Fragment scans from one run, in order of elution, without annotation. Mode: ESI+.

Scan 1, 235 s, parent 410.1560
m/z 84.081 intensiteit 0.24,
m/z 84.086 intensiteit 0.18,
m/z 100.111 intensiteit 0.27,
m/z 112.111 intensiteit 0.17,
m/z 114.093 intensiteit 0.23,
m/z 126.057 intensiteit 0.81,
m/z 144.104 intensiteit 0.18,
m/z 149.029 intensiteit 0.21,
m/z 208.132 intensiteit 0.40,
m/z 226.148 intensiteit 0.21,
m/z 244.156 intensiteit 0.21,
m/z 374.160 intensiteit 0.52,
m/z 392.172 intensiteit 1.00,
m/z 393.171 intensiteit 0.22

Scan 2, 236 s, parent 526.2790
m/z 108.087 intensiteit 0.14,
m/z 190.120 intensiteit 0.11,
m/z 190.130 intensiteit 0.16,
m/z 208.133 intensiteit 0.69,
m/z 226.142 intensiteit 0.19,
m/z 244.157 intensiteit 0.26,
m/z 472.271 intensiteit 0.68,
m/z 473.275 intensiteit 0.15,
m/z 490.277 intensiteit 1.00,
m/z 490.296 intensiteit 0.36,
m/z 491.290 intensiteit 0.14,
m/z 508.289 intensiteit 0.52,
m/z 508.307 intensiteit 0.15,
m/z 509.296 intensiteit 0.28

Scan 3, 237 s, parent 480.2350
m/z 69.041 intensiteit 0.31,
m/z 112.112 intensiteit 0.27,
m/z 114.094 intensiteit 0.46,
m/z 203.074 intensiteit 0.30,
m/z 253.107 intensiteit 0.54,
m/z 271.169 intensiteit 0.47,
m/z 321.208 intensiteit 0.31,
m/z 336.222 intensiteit 0.38,
m/z 352.225 intensiteit 1.00,
m/z 353.196 intensiteit 0.35,
m/z 353.212 intensiteit 0.33,
m/z 395.233 intensiteit 0.30,
m/z 417.235 intensiteit 0.27,
m/z 426.341 intensiteit 0.35

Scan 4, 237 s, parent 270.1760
m/z 67.055 intensiteit 0.12,
m/z 79.053 intensiteit 0.04,
m/z 91.053 intensiteit 0.04,
m/z 95.087 intensiteit 0.07,
m/z 107.089 intensiteit 0.12,
m/z 109.101 intensiteit 1.00,
m/z 110.103 intensiteit 0.06,
m/z 124.114 intensiteit 0.11,
m/z 125.096 intensiteit 0.15,
m/z 152.107 intensiteit 0.25,
m/z 153.092 intensiteit 0.28,
m/z 170.118 intensiteit 0.46

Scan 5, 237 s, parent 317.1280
m/z 112.111 intensiteit 0.18,
m/z 112.117 intensiteit 0.07,
m/z 114.093 intensiteit 0.08,
m/z 114.101 intensiteit 0.05,
m/z 187.097 intensiteit 0.50,
m/z 200.093 intensiteit 0.05,
m/z 205.108 intensiteit 0.04,
m/z 215.090 intensiteit 0.11,
m/z 236.134 intensiteit 0.10,
m/z 259.117 intensiteit 1.00,
m/z 259.143 intensiteit 0.04,
m/z 260.124 intensiteit 0.07,
m/z 289.124 intensiteit 0.04

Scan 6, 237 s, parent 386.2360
m/z 89.059 intensiteit 0.09,
m/z 112.111 intensiteit 0.09,
m/z 114.091 intensiteit 1.00,
m/z 114.098 intensiteit 0.25,
m/z 128.105 intensiteit 0.13,
m/z 145.134 intensiteit 0.10,
m/z 166.127 intensiteit 0.10,
m/z 196.171 intensiteit 0.09,
m/z 210.147 intensiteit 0.13,
m/z 210.158 intensiteit 0.10,
m/z 213.192 intensiteit 0.10,
m/z 227.175 intensiteit 0.08,
m/z 241.194 intensiteit 0.36,
m/z 245.183 intensiteit 0.11

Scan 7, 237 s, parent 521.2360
m/z 244.151 intensiteit 0.69,
m/z 262.168 intensiteit 0.63,
m/z 358.267 intensiteit 0.53,
m/z 359.260 intensiteit 1.00,
m/z 376.219 intensiteit 0.48

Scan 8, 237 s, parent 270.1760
m/z 67.055 intensiteit 0.17,
m/z 81.069 intensiteit 0.06,
m/z 83.088 intensiteit 0.06,
m/z 107.086 intensiteit 0.11,
m/z 109.102 intensiteit 1.00,
m/z 110.103 intensiteit 0.05,
m/z 114.094 intensiteit 0.04,
m/z 124.113 intensiteit 0.10,
m/z 125.097 intensiteit 0.13,
m/z 152.106 intensiteit 0.23,
m/z 152.117 intensiteit 0.05,
m/z 153.091 intensiteit 0.21,
m/z 153.104 intensiteit 0.06,
m/z 170.118 intensiteit 0.55

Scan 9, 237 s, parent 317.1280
m/z 112.113 intensiteit 0.35,
m/z 114.094 intensiteit 0.04,
m/z 161.099 intensiteit 0.05,
m/z 184.133 intensiteit 0.05,
m/z 187.082 intensiteit 0.07,
m/z 187.092 intensiteit 0.28,
m/z 187.101 intensiteit 0.27,
m/z 236.088 intensiteit 0.04,
m/z 236.131 intensiteit 0.07,
m/z 236.147 intensiteit 0.06,
m/z 259.116 intensiteit 1.00,
m/z 260.118 intensiteit 0.08,
m/z 266.083 intensiteit 0.04,
m/z 290.275 intensiteit 0.05

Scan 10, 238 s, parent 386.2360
m/z 100.111 intensiteit 0.14,
m/z 112.113 intensiteit 0.18,
m/z 114.090 intensiteit 1.00,
m/z 114.098 intensiteit 0.44,
m/z 128.108 intensiteit 0.19,
m/z 145.134 intensiteit 0.19,
m/z 166.123 intensiteit 0.08,
m/z 184.134 intensiteit 0.21,
m/z 210.153 intensiteit 0.14,
m/z 213.195 intensiteit 0.23,
m/z 213.204 intensiteit 0.10,
m/z 228.159 intensiteit 0.09,
m/z 241.193 intensiteit 0.91,
m/z 255.173 intensiteit 0.07

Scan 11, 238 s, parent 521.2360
m/z 112.114 intensiteit 0.65,
m/z 281.147 intensiteit 0.58,
m/z 359.273 intensiteit 1.00,
m/z 391.174 intensiteit 0.25,
m/z 393.247 intensiteit 0.25,
m/z 395.218 intensiteit 0.36,
m/z 492.259 intensiteit 0.26

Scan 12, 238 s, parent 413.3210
m/z 100.113 intensiteit 0.60,
m/z 114.092 intensiteit 0.84,
m/z 196.174 intensiteit 0.14,
m/z 213.196 intensiteit 0.59,
m/z 230.224 intensiteit 0.46,
m/z 230.233 intensiteit 0.13,
m/z 265.227 intensiteit 0.39,
m/z 279.213 intensiteit 0.14,
m/z 282.258 intensiteit 0.18,
m/z 378.314 intensiteit 0.82,
m/z 379.319 intensiteit 0.19,
m/z 395.342 intensiteit 0.26,
m/z 396.321 intensiteit 1.00,
m/z 397.324 intensiteit 0.14

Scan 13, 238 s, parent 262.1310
m/z 83.061 intensiteit 0.12,
m/z 83.087 intensiteit 0.09,
m/z 110.100 intensiteit 0.05,
m/z 112.113 intensiteit 1.00,
m/z 113.117 intensiteit 0.04,
m/z 120.081 intensiteit 0.69,
m/z 121.085 intensiteit 0.07,
m/z 143.100 intensiteit 0.06,
m/z 163.086 intensiteit 0.04,
m/z 180.104 intensiteit 0.35,
m/z 181.101 intensiteit 0.05

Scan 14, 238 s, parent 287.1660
m/z 69.064 intensiteit 0.15,
m/z 79.058 intensiteit 0.14,
m/z 86.060 intensiteit 1.00,
m/z 91.061 intensiteit 0.22,
m/z 93.070 intensiteit 0.14,
m/z 95.095 intensiteit 0.19,
m/z 112.112 intensiteit 0.22,
m/z 114.094 intensiteit 0.44,
m/z 138.130 intensiteit 0.25,
m/z 166.123 intensiteit 0.25,
m/z 167.108 intensiteit 0.16,
m/z 206.110 intensiteit 0.20,
m/z 206.121 intensiteit 0.30,
m/z 287.167 intensiteit 0.19

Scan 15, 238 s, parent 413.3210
m/z 100.112 intensiteit 0.48,
m/z 100.119 intensiteit 0.18,
m/z 114.090 intensiteit 0.73,
m/z 166.124 intensiteit 0.15,
m/z 213.196 intensiteit 0.75,
m/z 230.216 intensiteit 0.15,
m/z 230.228 intensiteit 0.35,
m/z 265.229 intensiteit 0.44,
m/z 282.262 intensiteit 0.21,
m/z 378.313 intensiteit 1.00,
m/z 379.317 intensiteit 0.20,
m/z 395.344 intensiteit 0.23,
m/z 396.321 intensiteit 0.71,
m/z 397.331 intensiteit 0.19

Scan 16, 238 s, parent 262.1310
m/z 83.066 intensiteit 0.05,
m/z 108.086 intensiteit 0.05,
m/z 112.113 intensiteit 1.00,
m/z 113.117 intensiteit 0.05,
m/z 114.093 intensiteit 0.06,
m/z 120.081 intensiteit 0.68,
m/z 121.083 intensiteit 0.05,
m/z 163.126 intensiteit 0.05,
m/z 164.110 intensiteit 0.04,
m/z 180.098 intensiteit 0.08,
m/z 180.105 intensiteit 0.20,
m/z 181.068 intensiteit 0.05,
m/z 181.102 intensiteit 0.08,
m/z 181.135 intensiteit 0.11

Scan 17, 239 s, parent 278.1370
m/z 112.115 intensiteit 0.08,
m/z 118.070 intensiteit 0.06,
m/z 146.060 intensiteit 1.00,
m/z 147.045 intensiteit 0.08,
m/z 147.054 intensiteit 0.05,
m/z 147.070 intensiteit 0.08,
m/z 178.090 intensiteit 0.11,
m/z 201.047 intensiteit 0.92

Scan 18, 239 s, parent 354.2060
m/z 83.085 intensiteit 0.17,
m/z 96.082 intensiteit 0.19,
m/z 100.117 intensiteit 0.52,
m/z 111.047 intensiteit 0.32,
m/z 112.113 intensiteit 0.33,
m/z 112.121 intensiteit 0.25,
m/z 114.088 intensiteit 0.59,
m/z 114.096 intensiteit 0.90,
m/z 128.072 intensiteit 0.41,
m/z 140.072 intensiteit 0.21,
m/z 182.151 intensiteit 0.82,
m/z 182.162 intensiteit 0.55,
m/z 210.150 intensiteit 1.00,
m/z 227.180 intensiteit 0.44

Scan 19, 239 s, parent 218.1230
m/z 91.053 intensiteit 0.30,
m/z 91.059 intensiteit 0.09,
m/z 117.058 intensiteit 0.07,
m/z 118.065 intensiteit 1.00,
m/z 119.046 intensiteit 0.08,
m/z 119.068 intensiteit 0.10,
m/z 119.077 intensiteit 0.04,
m/z 136.077 intensiteit 0.06

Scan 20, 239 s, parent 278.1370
m/z 146.061 intensiteit 1.00,
m/z 147.061 intensiteit 0.08,
m/z 178.085 intensiteit 0.12,
m/z 201.046 intensiteit 0.33,
m/z 201.054 intensiteit 0.15

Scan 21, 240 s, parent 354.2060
m/z 100.112 intensiteit 0.22,
m/z 111.045 intensiteit 0.28,
m/z 112.114 intensiteit 0.54,
m/z 114.091 intensiteit 1.00,
m/z 114.098 intensiteit 0.37,
m/z 128.072 intensiteit 0.24,
m/z 151.101 intensiteit 0.11,
m/z 153.071 intensiteit 0.11,
m/z 182.154 intensiteit 0.90,
m/z 192.136 intensiteit 0.11,
m/z 210.149 intensiteit 0.89,
m/z 210.158 intensiteit 0.26,
m/z 228.162 intensiteit 0.11,
m/z 309.217 intensiteit 0.15

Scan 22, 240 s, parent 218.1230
m/z 91.055 intensiteit 0.34,
m/z 117.057 intensiteit 0.05,
m/z 118.065 intensiteit 1.00,
m/z 118.072 intensiteit 0.34,
m/z 119.049 intensiteit 0.09,
m/z 119.056 intensiteit 0.05,
m/z 119.070 intensiteit 0.08,
m/z 136.077 intensiteit 0.07

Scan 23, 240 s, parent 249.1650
m/z 69.045 intensiteit 0.61,
m/z 114.092 intensiteit 0.13,
m/z 145.015 intensiteit 0.05,
m/z 151.122 intensiteit 0.36,
m/z 151.130 intensiteit 0.19,
m/z 152.127 intensiteit 0.06,
m/z 152.135 intensiteit 0.05,
m/z 167.118 intensiteit 1.00,
m/z 168.118 intensiteit 0.06

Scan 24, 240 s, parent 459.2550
m/z 89.059 intensiteit 1.00,
m/z 114.086 intensiteit 0.06,
m/z 114.096 intensiteit 0.09,
m/z 126.128 intensiteit 0.06,
m/z 133.083 intensiteit 0.51,
m/z 133.090 intensiteit 0.75,
m/z 166.148 intensiteit 0.09,
m/z 177.111 intensiteit 0.11,
m/z 182.137 intensiteit 0.11,
m/z 227.174 intensiteit 0.05,
m/z 360.240 intensiteit 0.06,
m/z 441.198 intensiteit 0.05,
m/z 442.240 intensiteit 0.05,
m/z 459.249 intensiteit 0.22

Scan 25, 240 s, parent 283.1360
m/z 69.050 intensiteit 0.43,
m/z 100.111 intensiteit 1.00,
m/z 114.095 intensiteit 0.16,
m/z 138.130 intensiteit 0.37,
m/z 144.099 intensiteit 0.24,
m/z 160.992 intensiteit 0.22,
m/z 166.127 intensiteit 0.16,
m/z 167.118 intensiteit 0.23,
m/z 182.158 intensiteit 0.23,
m/z 185.080 intensiteit 0.47,
m/z 185.091 intensiteit 0.42,
m/z 201.075 intensiteit 0.23,
m/z 247.147 intensiteit 0.16,
m/z 265.230 intensiteit 0.20

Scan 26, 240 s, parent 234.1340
m/z 96.090 intensiteit 0.19,
m/z 107.056 intensiteit 0.30,
m/z 114.092 intensiteit 1.00,
m/z 114.100 intensiteit 0.38,
m/z 121.093 intensiteit 0.31,
m/z 135.042 intensiteit 0.42,
m/z 135.049 intensiteit 0.34,
m/z 135.057 intensiteit 0.26,
m/z 135.090 intensiteit 0.27,
m/z 152.111 intensiteit 0.38,
m/z 153.099 intensiteit 0.22,
m/z 154.122 intensiteit 0.77,
m/z 182.153 intensiteit 0.28,
m/z 193.127 intensiteit 0.39

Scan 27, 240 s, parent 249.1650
m/z 69.045 intensiteit 0.81,
m/z 81.069 intensiteit 0.05,
m/z 114.092 intensiteit 0.10,
m/z 151.124 intensiteit 0.57,
m/z 152.130 intensiteit 0.05,
m/z 167.118 intensiteit 1.00,
m/z 168.124 intensiteit 0.08,
m/z 189.051 intensiteit 0.05

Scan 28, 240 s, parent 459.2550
m/z 89.060 intensiteit 1.00,
m/z 114.094 intensiteit 0.06,
m/z 133.087 intensiteit 0.44,
m/z 459.257 intensiteit 0.04

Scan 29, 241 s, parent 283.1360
m/z 83.089 intensiteit 0.15,
m/z 100.114 intensiteit 0.90,
m/z 112.112 intensiteit 0.38,
m/z 113.118 intensiteit 0.16,
m/z 114.089 intensiteit 0.15,
m/z 126.090 intensiteit 0.17,
m/z 138.128 intensiteit 0.23,
m/z 147.047 intensiteit 0.15,
m/z 182.158 intensiteit 0.17,
m/z 184.118 intensiteit 0.16,
m/z 185.085 intensiteit 1.00,
m/z 201.078 intensiteit 0.40,
m/z 202.087 intensiteit 0.30,
m/z 265.241 intensiteit 0.22

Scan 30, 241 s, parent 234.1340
m/z 83.051 intensiteit 0.12,
m/z 100.113 intensiteit 0.15,
m/z 114.091 intensiteit 1.00,
m/z 121.092 intensiteit 0.12,
m/z 135.048 intensiteit 0.37,
m/z 135.058 intensiteit 0.24,
m/z 135.101 intensiteit 0.15,
m/z 140.111 intensiteit 0.17,
m/z 147.108 intensiteit 0.11,
m/z 153.104 intensiteit 0.43,
m/z 154.120 intensiteit 0.32,
m/z 154.127 intensiteit 0.20,
m/z 182.155 intensiteit 0.14,
m/z 225.161 intensiteit 0.11

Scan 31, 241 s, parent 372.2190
m/z 100.076 intensiteit 0.05,
m/z 111.043 intensiteit 0.08,
m/z 114.093 intensiteit 0.97,
m/z 128.076 intensiteit 0.06,
m/z 182.153 intensiteit 0.16,
m/z 210.151 intensiteit 0.50,
m/z 228.161 intensiteit 1.00,
m/z 229.167 intensiteit 0.11,
m/z 245.191 intensiteit 0.08

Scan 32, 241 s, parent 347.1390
m/z 100.110 intensiteit 0.05,
m/z 114.089 intensiteit 0.08,
m/z 178.143 intensiteit 0.06,
m/z 185.118 intensiteit 0.08,
m/z 209.161 intensiteit 0.06,
m/z 213.194 intensiteit 0.07,
m/z 221.155 intensiteit 0.06,
m/z 247.159 intensiteit 0.06,
m/z 265.192 intensiteit 0.07,
m/z 266.129 intensiteit 0.06,
m/z 271.155 intensiteit 0.17,
m/z 289.163 intensiteit 1.00,
m/z 290.166 intensiteit 0.18,
m/z 322.251 intensiteit 0.06

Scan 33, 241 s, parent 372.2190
m/z 100.113 intensiteit 0.07,
m/z 114.093 intensiteit 0.93,
m/z 128.070 intensiteit 0.05,
m/z 128.077 intensiteit 0.04,
m/z 182.155 intensiteit 0.12,
m/z 210.150 intensiteit 0.44,
m/z 227.177 intensiteit 0.08,
m/z 228.161 intensiteit 1.00,
m/z 245.189 intensiteit 0.13

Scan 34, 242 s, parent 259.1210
m/z 83.063 intensiteit 0.25,
m/z 91.053 intensiteit 0.26,
m/z 113.118 intensiteit 0.26,
m/z 119.045 intensiteit 0.26,
m/z 119.087 intensiteit 0.74,
m/z 132.085 intensiteit 0.40,
m/z 146.062 intensiteit 1.00,
m/z 168.073 intensiteit 0.26,
m/z 177.074 intensiteit 0.27,
m/z 178.089 intensiteit 0.76,
m/z 178.120 intensiteit 0.55,
m/z 212.121 intensiteit 0.27,
m/z 242.156 intensiteit 0.28,
m/z 259.117 intensiteit 0.25

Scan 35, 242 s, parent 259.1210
m/z 106.069 intensiteit 0.35,
m/z 112.113 intensiteit 0.64,
m/z 113.116 intensiteit 0.31,
m/z 123.088 intensiteit 0.25,
m/z 131.068 intensiteit 0.27,
m/z 146.061 intensiteit 1.00,
m/z 148.044 intensiteit 0.28,
m/z 156.094 intensiteit 0.28,
m/z 159.080 intensiteit 0.42,
m/z 160.047 intensiteit 0.47,
m/z 177.073 intensiteit 0.49,
m/z 178.084 intensiteit 0.48,
m/z 178.125 intensiteit 0.42,
m/z 242.193 intensiteit 0.37

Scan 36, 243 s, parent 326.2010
m/z 96.081 intensiteit 0.09,
m/z 100.075 intensiteit 0.04,
m/z 100.115 intensiteit 0.16,
m/z 112.113 intensiteit 0.29,
m/z 114.091 intensiteit 1.00,
m/z 114.098 intensiteit 0.35,
m/z 131.119 intensiteit 0.05,
m/z 166.124 intensiteit 0.09,
m/z 182.157 intensiteit 0.05,
m/z 186.149 intensiteit 0.07,
m/z 208.139 intensiteit 0.05,
m/z 209.165 intensiteit 0.08,
m/z 210.149 intensiteit 0.04,
m/z 221.997 intensiteit 0.05

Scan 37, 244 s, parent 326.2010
m/z 98.101 intensiteit 0.09,
m/z 100.041 intensiteit 0.07,
m/z 100.115 intensiteit 0.11,
m/z 111.044 intensiteit 0.11,
m/z 112.111 intensiteit 0.27,
m/z 114.092 intensiteit 1.00,
m/z 128.071 intensiteit 0.07,
m/z 148.119 intensiteit 0.07,
m/z 182.155 intensiteit 0.11,
m/z 186.147 intensiteit 0.10,
m/z 186.159 intensiteit 0.07,
m/z 209.168 intensiteit 0.10,
m/z 210.146 intensiteit 0.13,
m/z 281.190 intensiteit 0.08

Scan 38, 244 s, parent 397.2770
m/z 83.087 intensiteit 0.06,
m/z 100.113 intensiteit 0.12,
m/z 112.113 intensiteit 1.00,
m/z 113.117 intensiteit 0.05,
m/z 114.094 intensiteit 0.05,
m/z 286.198 intensiteit 0.11,
m/z 286.210 intensiteit 0.06,
m/z 298.205 intensiteit 0.10

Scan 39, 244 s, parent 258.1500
m/z 83.086 intensiteit 0.16,
m/z 98.096 intensiteit 0.13,
m/z 105.071 intensiteit 0.14,
m/z 112.113 intensiteit 1.00,
m/z 112.124 intensiteit 0.20,
m/z 114.094 intensiteit 0.17,
m/z 126.128 intensiteit 0.28,
m/z 133.033 intensiteit 0.17,
m/z 163.089 intensiteit 0.12,
m/z 176.087 intensiteit 0.14,
m/z 177.068 intensiteit 0.22,
m/z 177.100 intensiteit 0.22,
m/z 213.145 intensiteit 0.19,
m/z 220.185 intensiteit 0.24

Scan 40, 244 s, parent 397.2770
m/z 100.117 intensiteit 0.10,
m/z 112.113 intensiteit 1.00,
m/z 113.117 intensiteit 0.08,
m/z 114.094 intensiteit 0.12,
m/z 141.093 intensiteit 0.04,
m/z 286.195 intensiteit 0.06,
m/z 286.206 intensiteit 0.06,
m/z 298.203 intensiteit 0.10,
m/z 352.183 intensiteit 0.07,
m/z 352.197 intensiteit 0.05,
m/z 397.278 intensiteit 0.04

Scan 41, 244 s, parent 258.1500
m/z 83.085 intensiteit 0.26,
m/z 112.112 intensiteit 0.73,
m/z 114.089 intensiteit 0.81,
m/z 114.097 intensiteit 0.34,
m/z 121.078 intensiteit 0.24,
m/z 126.126 intensiteit 0.45,
m/z 139.126 intensiteit 0.27,
m/z 174.091 intensiteit 0.24,
m/z 176.111 intensiteit 1.00,
m/z 177.066 intensiteit 0.42,
m/z 177.098 intensiteit 0.30,
m/z 177.110 intensiteit 0.28,
m/z 196.144 intensiteit 0.38,
m/z 201.146 intensiteit 0.24

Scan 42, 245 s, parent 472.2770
m/z 100.077 intensiteit 0.31,
m/z 114.090 intensiteit 0.32,
m/z 114.096 intensiteit 0.24,
m/z 210.114 intensiteit 0.08,
m/z 210.144 intensiteit 0.09,
m/z 210.156 intensiteit 0.37,
m/z 227.175 intensiteit 0.07,
m/z 228.160 intensiteit 1.00,
m/z 229.166 intensiteit 0.09,
m/z 245.181 intensiteit 0.09,
m/z 245.196 intensiteit 0.14,
m/z 337.216 intensiteit 0.19,
m/z 341.239 intensiteit 0.08,
m/z 355.221 intensiteit 0.15

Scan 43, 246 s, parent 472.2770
m/z 100.077 intensiteit 0.30,
m/z 100.084 intensiteit 0.09,
m/z 114.092 intensiteit 0.45,
m/z 209.168 intensiteit 0.08,
m/z 210.151 intensiteit 0.42,
m/z 211.149 intensiteit 0.07,
m/z 227.176 intensiteit 0.08,
m/z 228.162 intensiteit 1.00,
m/z 229.163 intensiteit 0.10,
m/z 245.187 intensiteit 0.14,
m/z 337.213 intensiteit 0.20,
m/z 341.246 intensiteit 0.18,
m/z 341.261 intensiteit 0.09,
m/z 355.223 intensiteit 0.21

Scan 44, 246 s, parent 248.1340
m/z 83.085 intensiteit 0.06,
m/z 83.090 intensiteit 0.06,
m/z 103.054 intensiteit 0.32,
m/z 112.114 intensiteit 0.66,
m/z 120.082 intensiteit 1.00,
m/z 121.079 intensiteit 0.07,
m/z 121.087 intensiteit 0.06,
m/z 148.077 intensiteit 0.05,
m/z 148.083 intensiteit 0.13,
m/z 149.070 intensiteit 0.07,
m/z 151.124 intensiteit 0.09,
m/z 166.084 intensiteit 0.12,
m/z 167.124 intensiteit 0.09,
m/z 177.065 intensiteit 0.04

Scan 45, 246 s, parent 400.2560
m/z 100.111 intensiteit 0.33,
m/z 100.117 intensiteit 0.28,
m/z 114.092 intensiteit 1.00,
m/z 142.123 intensiteit 0.23,
m/z 159.151 intensiteit 0.23,
m/z 196.167 intensiteit 0.15,
m/z 196.176 intensiteit 0.14,
m/z 210.149 intensiteit 0.28,
m/z 228.162 intensiteit 0.17,
m/z 255.210 intensiteit 0.62,
m/z 265.234 intensiteit 0.18,
m/z 340.263 intensiteit 0.13,
m/z 341.243 intensiteit 0.18,
m/z 382.301 intensiteit 0.14

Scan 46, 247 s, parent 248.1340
m/z 83.086 intensiteit 0.20,
m/z 103.052 intensiteit 0.15,
m/z 103.057 intensiteit 0.16,
m/z 112.111 intensiteit 0.53,
m/z 112.120 intensiteit 0.18,
m/z 120.081 intensiteit 1.00,
m/z 131.049 intensiteit 0.08,
m/z 149.059 intensiteit 0.07,
m/z 151.128 intensiteit 0.08,
m/z 166.090 intensiteit 0.13,
m/z 167.114 intensiteit 0.07,
m/z 167.123 intensiteit 0.19,
m/z 206.110 intensiteit 0.13,
m/z 233.080 intensiteit 0.09

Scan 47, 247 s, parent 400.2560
m/z 100.077 intensiteit 0.11,
m/z 100.111 intensiteit 0.31,
m/z 100.117 intensiteit 0.15,
m/z 114.091 intensiteit 1.00,
m/z 142.124 intensiteit 0.31,
m/z 196.168 intensiteit 0.16,
m/z 210.149 intensiteit 0.26,
m/z 245.186 intensiteit 0.11,
m/z 255.205 intensiteit 0.27,
m/z 265.231 intensiteit 0.12,
m/z 265.243 intensiteit 0.13,
m/z 272.235 intensiteit 0.13,
m/z 341.241 intensiteit 0.27,
m/z 382.309 intensiteit 0.09

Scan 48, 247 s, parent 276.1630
m/z 148.115 intensiteit 0.05,
m/z 176.107 intensiteit 0.51,
m/z 194.118 intensiteit 1.00,
m/z 195.117 intensiteit 0.11,
m/z 205.169 intensiteit 0.04

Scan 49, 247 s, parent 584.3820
m/z 114.091 intensiteit 0.28,
m/z 114.096 intensiteit 0.30,
m/z 210.151 intensiteit 0.29,
m/z 228.167 intensiteit 0.17,
m/z 241.154 intensiteit 0.19,
m/z 326.252 intensiteit 0.16,
m/z 337.213 intensiteit 0.36,
m/z 355.227 intensiteit 0.37,
m/z 357.286 intensiteit 0.42,
m/z 467.317 intensiteit 0.30,
m/z 468.323 intensiteit 0.39,
m/z 566.395 intensiteit 1.00,
m/z 567.365 intensiteit 0.25,
m/z 567.398 intensiteit 0.43

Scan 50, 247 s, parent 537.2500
m/z 146.060 intensiteit 0.19,
m/z 172.110 intensiteit 0.24,
m/z 216.126 intensiteit 0.25,
m/z 217.130 intensiteit 0.34,
m/z 253.190 intensiteit 0.25,
m/z 259.145 intensiteit 0.31,
m/z 275.142 intensiteit 0.41,
m/z 282.115 intensiteit 0.22,
m/z 436.316 intensiteit 1.00,
m/z 465.347 intensiteit 0.73,
m/z 466.351 intensiteit 0.17,
m/z 468.217 intensiteit 0.91,
m/z 508.388 intensiteit 0.19,
m/z 537.254 intensiteit 0.22

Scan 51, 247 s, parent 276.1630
m/z 107.073 intensiteit 0.04,
m/z 121.030 intensiteit 0.04,
m/z 123.091 intensiteit 0.05,
m/z 148.111 intensiteit 0.05,
m/z 176.107 intensiteit 0.40,
m/z 177.106 intensiteit 0.05,
m/z 194.120 intensiteit 1.00,
m/z 195.118 intensiteit 0.11,
m/z 205.173 intensiteit 0.08

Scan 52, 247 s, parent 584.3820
m/z 114.091 intensiteit 0.26,
m/z 210.158 intensiteit 0.18,
m/z 214.145 intensiteit 0.14,
m/z 241.158 intensiteit 0.19,
m/z 337.205 intensiteit 0.20,
m/z 337.220 intensiteit 0.21,
m/z 344.261 intensiteit 0.16,
m/z 357.291 intensiteit 0.29,
m/z 440.312 intensiteit 0.14,
m/z 457.341 intensiteit 0.33,
m/z 467.324 intensiteit 0.34,
m/z 566.397 intensiteit 1.00,
m/z 567.369 intensiteit 0.15,
m/z 567.391 intensiteit 0.33

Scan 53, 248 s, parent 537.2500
m/z 120.081 intensiteit 0.17,
m/z 146.057 intensiteit 0.24,
m/z 216.125 intensiteit 0.18,
m/z 217.142 intensiteit 0.20,
m/z 243.116 intensiteit 0.36,
m/z 275.141 intensiteit 0.27,
m/z 321.145 intensiteit 0.29,
m/z 383.200 intensiteit 0.30,
m/z 436.320 intensiteit 0.95,
m/z 437.332 intensiteit 0.27,
m/z 465.344 intensiteit 0.51,
m/z 466.338 intensiteit 0.22,
m/z 468.215 intensiteit 1.00,
m/z 468.231 intensiteit 0.21

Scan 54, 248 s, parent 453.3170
m/z 114.091 intensiteit 0.14,
m/z 209.167 intensiteit 0.20,
m/z 227.179 intensiteit 0.05,
m/z 228.163 intensiteit 0.06,
m/z 322.253 intensiteit 0.39,
m/z 323.251 intensiteit 0.10,
m/z 340.259 intensiteit 0.04,
m/z 435.334 intensiteit 1.00,
m/z 436.335 intensiteit 0.26

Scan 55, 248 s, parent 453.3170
m/z 114.090 intensiteit 0.11,
m/z 209.166 intensiteit 0.14,
m/z 226.198 intensiteit 0.06,
m/z 228.159 intensiteit 0.10,
m/z 322.249 intensiteit 0.37,
m/z 323.257 intensiteit 0.06,
m/z 435.334 intensiteit 1.00,
m/z 436.335 intensiteit 0.27

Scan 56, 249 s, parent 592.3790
m/z 492.363 intensiteit 1.00

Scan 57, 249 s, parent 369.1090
m/z 112.115 intensiteit 0.51,
m/z 114.087 intensiteit 0.30,
m/z 114.094 intensiteit 0.28,
m/z 145.059 intensiteit 0.19,
m/z 161.101 intensiteit 0.16,
m/z 175.056 intensiteit 0.18,
m/z 205.065 intensiteit 0.31,
m/z 209.168 intensiteit 0.19,
m/z 235.076 intensiteit 1.00,
m/z 235.086 intensiteit 0.42,
m/z 265.103 intensiteit 0.23,
m/z 295.104 intensiteit 0.30,
m/z 339.129 intensiteit 0.38,
m/z 341.203 intensiteit 0.17

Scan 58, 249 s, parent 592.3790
m/z 319.137 intensiteit 1.00

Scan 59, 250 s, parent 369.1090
m/z 112.114 intensiteit 1.00,
m/z 114.088 intensiteit 0.33,
m/z 114.097 intensiteit 0.38,
m/z 145.063 intensiteit 0.26,
m/z 162.117 intensiteit 0.31,
m/z 175.060 intensiteit 0.87,
m/z 205.067 intensiteit 0.41,
m/z 205.078 intensiteit 0.50,
m/z 210.151 intensiteit 0.28,
m/z 235.078 intensiteit 0.87,
m/z 241.130 intensiteit 0.28,
m/z 265.092 intensiteit 0.94,
m/z 295.100 intensiteit 0.43,
m/z 339.130 intensiteit 0.56

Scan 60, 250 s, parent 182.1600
m/z 55.054 intensiteit 0.16,
m/z 77.048 intensiteit 0.22,
m/z 83.085 intensiteit 1.00,
m/z 84.087 intensiteit 0.14,
m/z 97.978 intensiteit 0.15,
m/z 100.040 intensiteit 0.31,
m/z 100.115 intensiteit 0.17,
m/z 109.102 intensiteit 0.32,
m/z 112.989 intensiteit 0.17,
m/z 127.055 intensiteit 0.14,
m/z 141.099 intensiteit 0.20,
m/z 154.069 intensiteit 0.21,
m/z 167.076 intensiteit 0.15,
m/z 168.073 intensiteit 0.15

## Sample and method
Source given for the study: cover crops
Preparation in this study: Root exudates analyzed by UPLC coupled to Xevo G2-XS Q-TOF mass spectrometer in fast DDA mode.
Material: root exudate
Title: CoverCrop RootExudates LCMS/MS DDA
